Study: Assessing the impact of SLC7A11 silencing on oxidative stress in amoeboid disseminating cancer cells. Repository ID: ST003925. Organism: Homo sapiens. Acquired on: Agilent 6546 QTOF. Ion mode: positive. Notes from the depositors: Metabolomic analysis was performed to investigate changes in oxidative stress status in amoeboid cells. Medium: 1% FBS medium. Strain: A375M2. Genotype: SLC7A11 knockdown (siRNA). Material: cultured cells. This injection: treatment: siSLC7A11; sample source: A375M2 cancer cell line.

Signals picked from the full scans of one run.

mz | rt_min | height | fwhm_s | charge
327.982 | 4.30 | 1.0e4 | 10 | -
508.942 | 4.30 | 6.9e3 | 15 | -
662.921 | 4.30 | 6.7e3 | 16 | -
209.058 | 4.30 | 6.1e3 | 17 | -
259.073 | 4.30 | 5.8e3 | 12 | -
640.940 | 4.30 | 5.5e3 | 21 | -
273.038 | 4.32 | 2.2e4 | 23 | -
167.996 | 4.32 | 1.6e4 | 9 | -
215.101 | 4.32 | 8.0e3 | 14 | -
172.115 | 4.32 | 7.9e3 | 19 | -
473.001 | 4.32 | 7.5e3 | 7 | -
519.921 | 4.32 | 6.3e3 | 8 | -
502.926 | 4.32 | 6.0e3 | 16 | 1
121.991 | 4.33 | 1.6e4 | 8 | -
245.050 | 4.33 | 1.6e4 | 19 | -
140.001 | 4.33 | 1.3e4 | 10 | -
365.940 | 4.33 | 1.3e4 | 8 | -
174.013 | 4.33 | 1.2e4 | 6 | -
297.036 | 4.33 | 9.0e3 | 8 | -
396.898 | 4.33 | 8.6e3 | 8 | -
402.079 | 4.33 | 7.3e3 | 8 | -
381.906 | 4.33 | 7.2e3 | 8 | -
127.086 | 4.33 | 6.9e3 | 24 | -
214.001 | 4.33 | 6.3e3 | 17 | -
153.101 | 4.33 | 5.7e3 | 18 | -
143.081 | 4.35 | 1.1e4 | 21 | -
366.038 | 4.35 | 1.0e4 | 18 | -
173.091 | 4.35 | 6.3e3 | 13 | -
101.070 | 4.37 | 8.3e3 | 16 | -
239.041 | 4.37 | 7.2e3 | 21 | -
129.102 | 4.38 | 2.7e4 | 20 | 1
194.044 | 4.38 | 5.9e3 | 18 | -
524.189 | 4.40 | 1.1e4 | 19 | -
436.977 | 4.40 | 7.6e3 | 19 | 1
143.117 | 4.40 | 6.8e3 | 24 | -
414.996 | 4.42 | 1.5e4 | 24 | 1
535.985 | 4.42 | 1.4e4 | 17 | 1
214.927 | 4.42 | 1.2e4 | 9 | -
360.024 | 4.42 | 7.8e3 | 22 | -
542.001 | 4.43 | 6.6e3 | 17 | -
280.090 | 4.43 | 5.5e3 | 17 | -
322.075 | 4.45 | 1.2e4 | 16 | 1
239.033 | 4.45 | 7.3e3 | 19 | -
114.074 | 4.47 | 5.7e3 | 15 | -
212.052 | 4.50 | 1.2e4 | 28 | 1
327.078 | 4.53 | 2.3e4 | 29 | 1
112.111 | 4.65 | 5.7e3 | 40 | -
236.909 | 4.68 | 5.6e3 | 36 | -
396.886 | 4.72 | 6.5e3 | 10 | -
278.905 | 4.72 | 6.4e3 | 56 | -
129.138 | 4.73 | 6.8e3 | 44 | -
230.889 | 4.75 | 8.7e3 | 144 | -
632.786 | 4.75 | 6.3e3 | 30 | -
959.959 | 4.75 | 5.9e3 | 19 | -
140.949 | 4.77 | 1.2e4 | 159 | -
434.843 | 4.80 | 1.6e4 | 178 | -
196.916 | 4.83 | 1.1e4 | 39 | -
214.927 | 4.85 | 1.7e4 | 25 | -
298.869 | 4.87 | 1.2e4 | 29 | -
233.891 | 4.92 | 5.5e3 | 25 | -
456.826 | 4.93 | 9.6e3 | 152 | -
484.274 | 4.95 | 1.7e4 | 5 | 1
136.061 | 4.95 | 1.3e4 | 7 | -
348.068 | 4.95 | 1.0e4 | 5 | -
112.050 | 4.95 | 7.5e3 | 7 | -
418.867 | 4.98 | 6.0e3 | 11 | -
152.056 | 4.98 | 5.8e3 | 11 | -
218.939 | 5.00 | 1.8e4 | 166 | -
398.873 | 5.00 | 8.0e3 | 165 | -
348.912 | 5.00 | 7.9e3 | 11 | -
128.070 | 5.00 | 7.2e3 | 24 | -
304.948 | 5.02 | 1.7e4 | 7 | -
326.930 | 5.02 | 1.3e4 | 8 | -
126.936 | 5.02 | 1.1e4 | 63 | -
288.971 | 5.02 | 7.4e3 | 7 | 1
128.985 | 5.02 | 7.2e3 | 7 | -
253.078 | 5.03 | 2.7e4 | 23 | 1
342.895 | 5.03 | 1.2e4 | 10 | -
198.036 | 5.07 | 1.8e4 | 7 | -
389.964 | 5.07 | 1.5e4 | 7 | -
186.094 | 5.07 | 7.8e3 | 45 | -
411.945 | 5.07 | 5.6e3 | 9 | -
231.096 | 5.08 | 1.5e4 | 40 | -
183.084 | 5.08 | 8.2e3 | 30 | -
396.891 | 5.10 | 7.6e3 | 13 | -
185.100 | 5.10 | 6.5e3 | 21 | -
150.055 | 5.12 | 1.4e4 | 8 | -
166.057 | 5.13 | 1.1e4 | 26 | -
136.083 | 5.15 | 2.4e4 | 31 | -
103.054 | 5.15 | 1.3e4 | 29 | -
165.062 | 5.15 | 8.6e3 | 28 | -
145.049 | 5.15 | 7.2e3 | 8 | -
144.101 | 5.15 | 5.5e3 | 10 | -
107.049 | 5.17 | 1.8e4 | 26 | 1
121.064 | 5.18 | 2.5e4 | 29 | -
137.059 | 5.18 | 1.1e4 | 29 | -
272.159 | 5.20 | 2.2e4 | 13 | 1
118.065 | 5.20 | 1.4e4 | 30 | -
109.064 | 5.20 | 1.2e4 | 30 | -
117.057 | 5.20 | 5.3e3 | 29 | -
204.062 | 5.22 | 9.6e3 | 29 | -
395.990 | 5.22 | 9.5e3 | 27 | -
252.864 | 5.23 | 7.4e3 | 144 | -
209.127 | 5.25 | 1.4e4 | 12 | 1
133.031 | 5.25 | 1.4e4 | 10 | -
120.052 | 5.25 | 9.3e3 | 30 | -
414.839 | 5.25 | 9.0e3 | 153 | -
104.052 | 5.28 | 9.0e3 | 10 | -
105.044 | 5.30 | 1.7e4 | 32 | -
314.950 | 5.30 | 1.0e4 | 13 | 1
110.975 | 5.32 | 2.6e4 | 13 | -
610.805 | 5.32 | 9.1e3 | 176 | -
154.964 | 5.33 | 2.3e4 | 13 | 1
368.874 | 5.33 | 2.0e4 | 14 | -
270.975 | 5.33 | 7.3e3 | 9 | -
352.908 | 5.35 | 1.7e4 | 14 | -
136.024 | 5.37 | 6.4e3 | 16 | -
664.113 | 5.42 | 1.1e4 | 24 | -
272.134 | 5.42 | 6.7e3 | 35 | 1
121.050 | 5.43 | 1.4e4 | 70 | -
410.816 | 5.43 | 7.6e3 | 131 | -
922.005 | 5.45 | 1.2e4 | 149 | 1
255.107 | 5.47 | 8.5e3 | 30 | -
258.881 | 5.48 | 9.2e3 | 84 | -
199.940 | 5.52 | 5.9e3 | 132 | -
406.852 | 5.52 | 5.7e3 | 125 | -
302.891 | 5.57 | 8.0e3 | 82 | -
450.809 | 5.62 | 9.3e3 | 80 | -
271.212 | 5.63 | 1.6e4 | 16 | 1
648.751 | 5.65 | 5.6e3 | 37 | -
273.038 | 5.72 | 1.1e4 | 16 | -
152.037 | 5.72 | 1.1e4 | 14 | -
252.143 | 5.72 | 1.0e4 | 96 | -
197.923 | 5.72 | 5.5e3 | 17 | -
295.032 | 5.73 | 1.8e4 | 16 | 1
464.978 | 5.73 | 1.5e4 | 16 | -
196.916 | 5.75 | 1.3e4 | 72 | -
486.959 | 5.77 | 6.5e3 | 14 | -
224.885 | 5.78 | 5.9e3 | 47 | -
117.931 | 5.80 | 1.4e4 | 121 | -
552.855 | 5.80 | 5.4e3 | 64 | -
626.770 | 5.83 | 7.4e3 | 133 | -
410.818 | 5.83 | 6.6e3 | 9 | -
394.850 | 5.83 | 6.3e3 | 169 | -
218.888 | 5.85 | 1.1e4 | 160 | -
604.790 | 5.85 | 1.1e4 | 136 | -
180.929 | 5.88 | 1.9e4 | 151 | -
566.843 | 5.88 | 1.5e4 | 150 | -
200.937 | 5.88 | 6.9e3 | 84 | -
304.886 | 5.88 | 6.7e3 | 34 | -
298.869 | 5.90 | 1.5e4 | 92 | -
372.870 | 5.90 | 1.0e4 | 146 | -
363.091 | 5.92 | 5.3e3 | 13 | -
396.884 | 5.93 | 6.7e3 | 21 | -
376.904 | 5.98 | 6.1e3 | 55 | -
352.933 | 6.00 | 5.6e3 | 95 | -
223.068 | 6.03 | 2.0e4 | 12 | 1
396.898 | 6.03 | 7.7e3 | 21 | -
414.996 | 6.03 | 7.5e3 | 15 | -
102.054 | 6.03 | 5.8e3 | 13 | -
201.086 | 6.05 | 1.6e4 | 13 | 1
209.101 | 6.05 | 1.5e4 | 32 | -
215.015 | 6.05 | 1.1e4 | 11 | -
406.944 | 6.05 | 1.1e4 | 13 | -
396.894 | 6.05 | 7.8e3 | 34 | -
113.070 | 6.07 | 1.9e4 | 13 | 1
127.058 | 6.07 | 9.5e3 | 17 | -
118.947 | 6.07 | 6.8e3 | 85 | -
226.128 | 6.07 | 6.1e3 | 36 | -
281.134 | 6.08 | 7.4e3 | 13 | -
294.116 | 6.10 | 2.3e4 | 10 | -
110.008 | 6.10 | 7.9e3 | 42 | -
486.033 | 6.13 | 6.8e3 | 24 | -
246.933 | 6.15 | 1.4e4 | 158 | -
255.107 | 6.15 | 1.3e4 | 17 | -
198.962 | 6.18 | 6.1e3 | 99 | -
127.072 | 6.22 | 5.7e3 | 72 | -
110.975 | 6.25 | 6.3e3 | 33 | -
332.943 | 6.27 | 6.7e3 | 30 | -
376.892 | 6.28 | 1.2e4 | 164 | -
396.259 | 6.30 | 2.0e4 | 12 | 1
272.134 | 6.33 | 1.2e4 | 12 | -
233.891 | 6.33 | 6.0e3 | 8 | -
374.903 | 6.35 | 1.8e4 | 155 | 1
343.959 | 6.38 | 9.6e3 | 13 | -
396.884 | 6.38 | 5.6e3 | 8 | -
176.979 | 6.42 | 7.3e3 | 148 | -
237.083 | 6.42 | 6.5e3 | 27 | -
215.101 | 6.45 | 6.3e3 | 16 | -
129.102 | 6.47 | 1.2e4 | 14 | -
396.891 | 6.47 | 8.1e3 | 5 | -
551.963 | 6.48 | 5.8e3 | 49 | -
632.787 | 6.50 | 7.0e3 | 147 | -
743.890 | 6.53 | 5.9e3 | 45 | -
196.916 | 6.58 | 1.1e4 | 49 | -
545.947 | 6.60 | 1.7e4 | 46 | -
721.911 | 6.62 | 7.5e3 | 62 | 1
529.982 | 6.65 | 1.1e4 | 54 | 1
567.929 | 6.65 | 9.7e3 | 45 | 1
508.002 | 6.67 | 1.5e4 | 47 | 1
